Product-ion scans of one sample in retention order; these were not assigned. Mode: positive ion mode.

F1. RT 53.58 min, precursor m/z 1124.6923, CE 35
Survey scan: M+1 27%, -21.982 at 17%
995.585;0.06,1038.726;0.04,1065.586;0.33,1066.596;1.00,1096.665;0.04,1105.757;0.09,1106.632;0.23

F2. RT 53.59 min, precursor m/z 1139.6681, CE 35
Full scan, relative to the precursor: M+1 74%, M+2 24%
1010.528;0.04,1081.525;1.00,1082.514;0.05,1121.581;0.36

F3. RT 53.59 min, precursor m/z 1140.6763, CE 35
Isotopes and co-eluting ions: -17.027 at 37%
1011.629;0.04,1054.451;0.04,1081.846;0.29,1082.621;1.00,1083.676;0.03,1112.426;0.04,1121.583;0.05,1122.566;0.41

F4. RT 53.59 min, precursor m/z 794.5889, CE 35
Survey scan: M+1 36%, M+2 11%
252.879;0.12,379.444;0.08,429.756;0.35,446.174;0.09,503.376;0.32,504.604;0.13,512.541;0.37,514.396;0.09,523.249;0.23,540.955;0.08,551.158;0.12,554.026;0.89,571.241;0.11,575.487;0.20,597.433;0.08,615.351;1.00,628.904;0.21,654.675;0.12,664.352;0.40,666.137;0.21,696.008;0.32,748.059;0.11,749.385;0.12,758.689;0.47,759.484;0.11,765.534;0.40,776.339;0.22,779.187;0.22

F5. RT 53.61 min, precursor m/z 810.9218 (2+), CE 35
666.031;0.14,679.822;0.33,680.515;0.27,722.324;0.08,723.068;0.09,727.544;0.05,736.571;1.00,737.395;0.12,788.058;0.16,793.094;0.07,793.956;0.03,801.419;0.03,994.369;0.05,1065.374;0.09,1066.417;0.03,1164.514;0.20,1165.577;0.11,1221.579;0.06,1222.518;0.04

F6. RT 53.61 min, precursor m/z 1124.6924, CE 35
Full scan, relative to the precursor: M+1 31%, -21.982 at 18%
995.583;0.08,1038.707;0.04,1065.743;0.17,1066.583;1.00,1067.628;0.05,1096.527;0.04,1106.626;0.29

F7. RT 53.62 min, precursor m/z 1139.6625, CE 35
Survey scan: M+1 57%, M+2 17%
1010.540;0.04,1081.554;1.00,1082.573;0.03,1111.657;0.03,1121.566;0.37

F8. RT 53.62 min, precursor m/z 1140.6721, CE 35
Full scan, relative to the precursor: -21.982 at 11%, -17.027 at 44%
1010.536;0.04,1011.562;0.03,1081.618;1.00,1082.573;0.78,1111.555;0.03,1121.606;0.39,1122.585;0.34

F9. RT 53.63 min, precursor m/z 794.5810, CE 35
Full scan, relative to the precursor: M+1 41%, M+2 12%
337.241;0.17,455.367;0.12,465.180;0.29,477.159;0.12,481.395;0.18,497.521;0.14,515.448;0.22,523.080;0.10,543.424;0.10,553.749;0.91,561.946;0.46,565.570;0.28,567.371;0.11,569.387;0.13,611.552;0.28,615.242;1.00,632.247;0.10,654.541;0.71,665.684;0.13,680.086;0.64,695.272;0.55,735.333;0.13,738.438;0.27,745.538;0.25,756.792;0.37,759.552;0.11,761.372;0.09,774.450;0.12

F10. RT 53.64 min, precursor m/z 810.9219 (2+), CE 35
308.142;0.03,456.097;0.04,666.076;0.20,666.861;0.03,680.032;0.78,680.902;0.08,722.590;0.18,723.454;0.04,727.724;0.10,736.327;1.00,736.985;0.62,787.732;0.16,788.582;0.15,792.688;0.04,793.338;0.06,794.020;0.06,994.435;0.07,995.491;0.04,1065.452;0.14,1066.402;0.05,1164.509;0.30,1165.545;0.14,1221.476;0.10,1222.474;0.07

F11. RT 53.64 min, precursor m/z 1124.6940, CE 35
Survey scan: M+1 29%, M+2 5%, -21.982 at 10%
995.543;0.07,1038.694;0.03,1065.671;0.07,1066.600;1.00,1067.619;0.05,1096.631;0.04,1106.590;0.27

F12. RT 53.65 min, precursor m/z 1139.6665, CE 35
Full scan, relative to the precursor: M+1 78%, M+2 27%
1010.615;0.05,1053.573;0.03,1081.556;1.00,1082.535;0.04,1121.527;0.38

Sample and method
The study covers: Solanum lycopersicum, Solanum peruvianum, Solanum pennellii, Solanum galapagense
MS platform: LTQ-FT (Thermo Fisher Scientific)
Run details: organism: Solanum lycopersicum; tissue: fruit; cultivar: Micro-Tom
Study: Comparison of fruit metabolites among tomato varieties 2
